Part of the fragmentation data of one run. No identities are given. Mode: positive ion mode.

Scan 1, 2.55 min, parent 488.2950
337.2570 (2), 413.2674 (9), 414.2652 (2), 470.2825 (9), 471.2837 (4), 488.2961 (100)

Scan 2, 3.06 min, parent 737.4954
735.4728 (4), 737.5010 (100)

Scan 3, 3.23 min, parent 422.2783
254.0927 (7), 268.1113 (9), 282.1275 (14), 308.1421 (5), 335.1584 (5), 350.1865 (7), 364.2021 (10), 375.2083 (5), 392.2341 (32), 393.2305 (6), 407.2530 (100), 408.2622 (30), 409.2673 (6), 422.2796 (72)

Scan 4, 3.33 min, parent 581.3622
578.3639 (17), 578.8653 (14), 579.3492 (6), 581.3654 (100)

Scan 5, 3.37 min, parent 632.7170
421.2377 (11), 589.0261 (12), 615.8688 (16), 629.3884 (21), 629.9073 (22), 630.3777 (12), 632.7228 (100)

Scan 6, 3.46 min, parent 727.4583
724.4369 (12), 724.9432 (10), 725.4407 (17), 725.7720 (12), 727.4581 (100)

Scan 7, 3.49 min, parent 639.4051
553.2983 (3), 607.3809 (5), 636.3839 (9), 636.8846 (16), 637.3900 (88), 637.7216 (68), 639.4047 (100)

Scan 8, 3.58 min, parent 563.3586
561.3970 (100)

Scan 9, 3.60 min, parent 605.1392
172.1149 (6), 306.8925 (3), 549.0784 (7), 605.1385 (100)

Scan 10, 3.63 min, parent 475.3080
473.3441 (100), 475.3136 (21)

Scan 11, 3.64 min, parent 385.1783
385.1740 (17), 385.2914 (100)

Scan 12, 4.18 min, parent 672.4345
670.9468 (5), 672.4347 (100)

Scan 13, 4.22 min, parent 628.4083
497.2756 (2), 519.2559 (2), 628.4069 (100)

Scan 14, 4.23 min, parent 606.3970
603.4329 (3), 604.4432 (5), 606.3956 (100)

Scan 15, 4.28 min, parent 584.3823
519.2623 (5), 584.3829 (100)

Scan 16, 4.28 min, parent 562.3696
496.2975 (2), 544.4689 (5), 545.4626 (2), 559.4116 (17), 560.4171 (8), 562.3698 (100)

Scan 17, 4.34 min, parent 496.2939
495.3195 (3), 496.2974 (100)

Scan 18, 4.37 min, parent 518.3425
515.3889 (87), 516.3931 (34), 518.3402 (100)

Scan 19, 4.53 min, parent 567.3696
277.1769 (100), 278.1804 (17), 279.1940 (20), 280.1980 (3), 313.1866 (7), 327.1605 (60), 328.1622 (11), 329.1723 (17), 330.1788 (3), 567.3697 (16)

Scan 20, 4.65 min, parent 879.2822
172.1141 (7), 286.0372 (3), 471.1068 (100), 472.1079 (21), 473.1021 (48), 474.1041 (8), 475.0978 (2)

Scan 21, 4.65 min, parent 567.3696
226.9491 (2), 277.1774 (100), 278.1803 (19), 279.1897 (3), 327.1613 (62), 328.1655 (17), 329.1664 (8), 363.2624 (3), 564.3827 (3), 567.3681 (14)

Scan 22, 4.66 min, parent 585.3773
219.1723 (1), 401.1911 (1), 582.7019 (2), 583.0475 (2), 583.3635 (4), 585.3797 (100)

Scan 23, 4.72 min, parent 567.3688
226.9530 (3), 277.1784 (100), 278.1808 (22), 279.1934 (12), 313.1793 (3), 327.1603 (44), 328.1613 (8), 329.1744 (13), 563.3750 (2), 564.3715 (3), 567.3669 (15)

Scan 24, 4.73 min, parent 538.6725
537.3116 (100), 538.3123 (44), 538.6714 (6), 539.0029 (8)

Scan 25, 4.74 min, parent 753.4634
751.5277 (100)

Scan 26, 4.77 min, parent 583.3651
277.1838 (1), 311.2935 (1), 343.1560 (1), 368.3560 (1), 401.1941 (1), 415.1772 (2), 581.3589 (1), 583.3654 (100)

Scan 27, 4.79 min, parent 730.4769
730.4751 (100)

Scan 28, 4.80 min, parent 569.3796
277.1786 (100), 278.1801 (16), 279.1932 (6), 313.1837 (4), 327.1604 (35), 328.1653 (8), 329.1694 (3), 567.3701 (10), 569.3755 (3)

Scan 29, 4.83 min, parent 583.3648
277.1761 (1), 343.1540 (1), 401.1969 (1), 415.1732 (1), 581.3632 (1), 583.3644 (100)

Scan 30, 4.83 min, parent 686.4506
686.4498 (100), 686.7875 (1)

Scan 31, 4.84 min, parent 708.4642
705.4933 (3), 706.5132 (3), 708.4651 (100)

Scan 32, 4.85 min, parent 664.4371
661.4814 (1), 664.4380 (100)

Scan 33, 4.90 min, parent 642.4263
642.4260 (100)

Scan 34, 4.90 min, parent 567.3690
277.1784 (100), 278.1811 (15), 313.1817 (5), 327.1615 (27), 328.1676 (6), 385.2001 (3), 567.3691 (8)

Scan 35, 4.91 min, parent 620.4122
617.4438 (1), 620.4122 (100)

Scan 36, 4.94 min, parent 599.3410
329.2412 (100)

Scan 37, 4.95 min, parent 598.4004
471.2371 (1), 598.3992 (100)

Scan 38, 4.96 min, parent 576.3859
575.3980 (1), 576.3844 (100), 576.8859 (65)

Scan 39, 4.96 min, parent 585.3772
401.1979 (18), 402.1983 (3), 554.3721 (4), 583.3646 (100), 585.3755 (65)

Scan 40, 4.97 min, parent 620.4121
576.3909 (4), 620.4120 (100)

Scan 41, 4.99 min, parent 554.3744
553.3427 (2), 554.3720 (100), 554.8731 (46)

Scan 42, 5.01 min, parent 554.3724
551.3285 (1), 554.3726 (100)

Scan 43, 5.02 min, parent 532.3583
531.3135 (3), 532.3593 (100)

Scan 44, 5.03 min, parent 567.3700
277.1786 (100), 278.1818 (14), 313.1835 (8), 327.1629 (30), 328.1639 (5), 329.1619 (2), 532.3585 (12), 532.8557 (8), 533.3568 (3), 564.3837 (3), 567.3641 (9)

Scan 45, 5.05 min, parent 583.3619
401.1994 (47), 402.1979 (9), 403.2115 (4), 481.2796 (30), 482.2853 (15), 581.3693 (3), 583.3682 (100)

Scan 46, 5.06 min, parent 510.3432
507.3117 (1), 510.3459 (100)

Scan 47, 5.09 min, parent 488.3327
265.0656 (6), 321.1253 (4), 377.1869 (7), 433.2516 (2), 485.3827 (2), 488.3331 (100)

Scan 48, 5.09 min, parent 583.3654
401.1964 (56), 402.1990 (8), 403.2155 (3), 481.2885 (10), 482.2916 (4), 513.3138 (3), 581.3934 (9), 583.3690 (100)

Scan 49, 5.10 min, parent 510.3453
445.3406 (14), 507.3053 (32), 508.3078 (13), 510.3469 (100)

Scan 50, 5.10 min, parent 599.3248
457.2219 (4), 597.3860 (3), 599.3264 (100)

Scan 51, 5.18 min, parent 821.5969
375.2082 (16), 431.2673 (14), 481.2806 (10), 482.2871 (5), 487.3336 (20), 821.5972 (100)

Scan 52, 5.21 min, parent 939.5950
226.9491 (3), 259.1778 (2), 471.1040 (7), 473.1036 (4), 661.3950 (3), 935.5703 (3), 936.5568 (3), 937.5744 (49), 939.5970 (100)

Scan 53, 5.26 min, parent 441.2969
315.1538 (12), 439.3533 (6), 441.2970 (100)

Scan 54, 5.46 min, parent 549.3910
311.1658 (16), 313.1809 (16), 546.4852 (13), 547.4896 (9), 549.3914 (100)

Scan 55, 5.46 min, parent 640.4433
569.3755 (4), 640.4457 (100)

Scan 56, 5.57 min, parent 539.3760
249.1830 (3), 263.1999 (5), 299.1669 (74), 300.1675 (11), 301.1639 (7), 312.1765 (2), 313.1818 (100), 314.1830 (19), 315.1788 (4), 469.3316 (3), 537.3546 (14), 539.3744 (75)

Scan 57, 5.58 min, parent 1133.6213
371.2232 (1), 1061.5597 (1), 1062.5795 (1), 1089.5895 (1), 1129.6614 (1), 1133.6216 (100)

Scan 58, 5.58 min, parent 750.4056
693.3521 (9), 694.3498 (6), 695.3458 (4), 709.3810 (100), 710.3841 (45), 711.3804 (40), 712.3807 (22)

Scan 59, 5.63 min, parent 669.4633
666.4434 (5), 669.4654 (100)

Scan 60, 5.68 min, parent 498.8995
497.3632 (100)

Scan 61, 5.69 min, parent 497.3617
226.9493 (5), 497.3611 (100)

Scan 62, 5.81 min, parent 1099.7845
263.2001 (3), 313.1822 (33), 314.1843 (5), 315.1823 (3), 553.3901 (100), 554.3903 (32), 555.3857 (8), 569.3644 (39), 570.3674 (9), 571.3607 (6)

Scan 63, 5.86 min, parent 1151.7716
313.1831 (19), 314.1871 (4), 315.1770 (2), 553.3882 (100), 554.3895 (29), 555.3858 (9), 556.3804 (2)

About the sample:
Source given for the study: Marine Actinomycetes
MS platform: micrOTOF-Q II
Study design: Butanol extracts of small-scale cultures of marine actinomycete strains from a culture collection were profiled by LC-MS. Each run is a different strain, so the dataset is a survey of strain chemistry and not a designed comparison.
Preparation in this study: Small-scale cultures in ISP2 medium extracted with butanol; analysed by LC-MS on a micrOTOF-Q II.
Material: culture extract
Medium: ISP2
Extract: butanol
Strain: cnh410
Data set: 1000Actinomycetes-Butanol
Keywords: Actinomyces, Streptomyces, Marine Natural Products
